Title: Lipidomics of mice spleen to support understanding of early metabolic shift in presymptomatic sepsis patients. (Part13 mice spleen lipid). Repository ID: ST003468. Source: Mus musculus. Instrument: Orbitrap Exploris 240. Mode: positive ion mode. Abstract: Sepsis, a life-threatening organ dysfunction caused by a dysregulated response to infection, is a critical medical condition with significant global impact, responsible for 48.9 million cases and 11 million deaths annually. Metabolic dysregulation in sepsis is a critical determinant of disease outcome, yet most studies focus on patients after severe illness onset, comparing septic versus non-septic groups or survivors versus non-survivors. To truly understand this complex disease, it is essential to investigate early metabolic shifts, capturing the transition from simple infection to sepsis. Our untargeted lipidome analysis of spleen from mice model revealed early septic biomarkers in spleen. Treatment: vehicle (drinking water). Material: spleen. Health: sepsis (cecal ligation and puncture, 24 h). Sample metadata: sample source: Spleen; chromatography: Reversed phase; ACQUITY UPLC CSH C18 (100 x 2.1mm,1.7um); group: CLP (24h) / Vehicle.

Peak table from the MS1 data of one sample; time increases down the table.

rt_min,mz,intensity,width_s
5.74,801.161,2.4e5,6
5.74,840.575,2.2e5,5
5.74,802.536,2.0e5,7
5.75,714.215,8.0e5,5
5.75,812.523,7.8e5,7
5.75,860.543,1.9e5,7
5.77,836.199,2.0e6,6
5.77,864.232,6.4e5,5
5.77,802.163,2.3e5,7
5.77,242.121,1.9e5,76
5.79,686.471,3.4e5,9
5.79,613.380,1.9e5,11
5.81,804.553,3.5e5,9
5.83,940.228,1.9e6,6
5.83,877.160,1.8e5,5
5.84,968.260,1.8e6,7
5.84,954.244,5.8e5,7
5.84,933.127,3.7e5,7
5.84,790.575,2.5e5,7
5.84,917.144,2.3e5,7
5.85,689.559,1.3e6,7
5.85,914.545,3.4e5,6
5.85,858.482,2.5e5,7
5.85,918.147,2.5e5,5
5.85,788.269,1.9e5,6
5.88,445.120,5.5e5,7
5.88,668.263,2.8e5,5
5.88,647.145,2.3e5,6
5.88,525.046,2.0e5,7
5.88,417.330,1.8e5,6
5.89,371.101,1.6e6,7
5.89,654.247,1.5e6,5
5.89,810.528,9.4e5,11
5.89,355.070,3.3e5,5
5.90,878.575,5.7e5,7
5.90,787.064,2.1e5,5
5.90,858.590,1.9e5,7
5.92,368.389,4.5e5,6
5.92,792.553,2.7e5,7
5.93,928.591,2.0e5,6
5.94,760.512,1.0e6,7
5.94,517.902,4.0e5,7
5.96,804.226,3.9e5,7
5.96,783.110,3.4e5,6
5.97,790.212,1.2e6,5
5.97,805.227,3.4e5,6
5.97,818.241,3.3e5,6
6.00,593.158,1.8e6,5
6.00,670.242,5.4e5,7
6.01,692.523,2.1e5,7
6.08,686.186,1.8e6,6
6.08,730.245,5.1e5,2
6.08,689.184,3.0e5,4
6.08,890.522,2.7e5,5
6.08,535.335,2.2e5,6
6.08,847.604,2.1e5,4
6.08,745.261,1.9e5,5
6.09,685.187,1.8e6,5
6.09,595.136,1.6e6,5
6.09,856.585,1.2e6,12
6.09,828.551,9.1e5,6
6.09,724.144,4.6e5,4
6.09,725.141,3.5e5,3
6.10,786.527,5.6e5,6
6.14,875.177,1.4e6,7
6.14,429.089,1.0e6,7
6.14,950.320,8.3e5,6
6.14,285.010,8.1e5,7
6.14,738.508,7.3e5,5
6.14,868.266,5.3e5,6
6.15,371.101,1.8e6,5
6.15,359.028,1.7e6,6
6.15,911.311,1.3e6,6
6.15,445.120,1.1e6,6
6.15,835.231,1.1e6,6
6.15,356.070,1.1e6,5
6.15,227.022,5.8e5,6
6.16,877.261,2.1e6,8
6.16,357.067,1.2e6,6
6.16,223.064,9.0e5,5
6.16,212.816,8.0e5,7
6.17,852.335,1.8e6,5
6.17,891.277,1.7e6,8
6.17,268.978,1.3e6,6
6.17,308.026,8.1e5,5
6.17,225.043,8.0e5,7
6.17,213.065,7.3e5,6
6.17,851.633,5.8e5,8
6.17,213.060,5.0e5,6
6.18,852.165,1.8e6,7
6.18,857.204,1.2e6,6
6.18,212.566,1.1e6,6
6.19,360.029,7.2e5,3
6.20,832.584,1.7e6,8
6.20,777.232,1.0e6,3
6.20,300.061,5.2e5,3
6.23,565.252,5.3e5,3
6.23,718.538,4.9e5,12
6.24,564.251,8.4e5,5
6.26,503.108,1.9e5,5
6.27,519.139,6.3e5,9
6.27,611.188,2.0e5,7
6.28,582.473,1.6e6,6
6.28,751.583,8.5e5,5
6.28,609.189,3.7e5,5
6.28,376.295,3.6e5,7
6.28,654.247,2.5e5,4
6.29,728.232,2.4e5,5
6.30,579.106,5.2e5,7
6.30,563.074,5.0e5,5
6.32,707.169,9.6e5,7
6.32,758.276,4.3e5,8
6.32,716.230,2.7e5,6
6.32,729.230,2.0e5,6
6.33,739.526,4.8e5,5
6.33,890.575,2.8e5,7
6.33,810.529,2.0e5,10
6.34,912.197,8.1e5,7
6.34,819.172,6.7e5,6
6.34,842.154,3.0e5,5
6.34,762.821,2.5e5,4
6.34,802.163,2.1e5,6
6.34,763.070,1.9e5,6
6.35,740.547,1.7e6,5
6.35,768.551,1.6e6,7
6.35,681.472,1.2e6,5
6.35,864.228,9.1e5,7
6.35,804.551,8.8e5,7
6.35,940.229,3.6e5,7
6.35,810.600,2.8e5,7
6.35,857.129,2.6e5,7
6.35,878.240,2.5e5,5
6.35,841.154,2.5e5,6
6.35,725.516,2.5e5,5
6.37,820.173,5.8e5,7
6.37,968.260,2.8e5,7
6.37,724.514,2.8e5,6
6.37,879.242,2.7e5,3
6.37,866.523,2.4e5,7
6.37,801.161,2.1e5,6
6.37,787.532,2.0e5,9
6.38,778.231,4.3e5,23
6.38,988.215,2.3e5,10
6.40,786.529,3.6e5,8
6.40,714.507,2.2e5,8
6.41,986.215,2.4e5,12
6.43,450.431,7.9e5,6
6.44,856.585,4.5e5,8
6.45,522.150,1.3e6,7
6.45,560.903,2.6e5,7
6.47,760.201,8.7e5,6
6.47,892.258,3.3e5,7
6.47,654.247,2.5e5,7
6.49,761.202,6.8e5,7
6.50,779.232,2.1e5,7
6.51,871.571,6.5e5,10
6.52,893.548,2.1e5,14
6.53,761.274,4.2e5,7
6.53,593.158,2.9e5,6
6.54,758.276,1.7e6,7
6.54,670.241,2.5e5,8
6.54,556.442,2.3e5,39
6.54,582.104,1.8e5,7
6.55,563.074,1.5e6,7
6.55,728.230,1.4e6,7
6.55,651.145,1.3e6,7
6.55,716.229,1.1e6,8
6.55,655.195,6.3e5,6
6.55,612.163,3.6e5,6
6.55,304.300,2.6e5,63
6.55,459.361,2.1e5,9
6.55,804.086,2.0e5,3
6.56,579.106,1.1e6,7
6.56,872.574,4.1e5,10
6.56,684.203,2.8e5,8
6.56,727.233,2.4e5,5
6.57,760.274,8.8e5,7
6.57,769.140,4.4e5,6
6.57,523.097,1.9e5,6
6.58,792.577,1.1e6,6
6.58,376.396,6.3e5,3
6.58,475.003,4.5e5,7
6.58,888.596,3.6e5,10
6.59,775.549,5.9e5,7
6.59,702.277,3.8e5,8
6.59,339.289,3.6e5,5
6.59,438.379,2.5e5,64
6.59,354.285,2.1e5,16
6.59,797.530,2.0e5,10
6.61,686.557,3.1e5,5
6.61,569.541,2.7e5,5
6.61,914.612,1.8e5,5
6.62,798.527,1.7e6,6
6.62,812.544,8.4e5,6
6.62,968.259,6.9e5,5
6.62,738.507,5.9e5,6
6.62,836.543,3.9e5,12
6.62,897.586,3.3e5,5
6.62,786.603,2.7e5,5
6.62,778.537,2.4e5,9
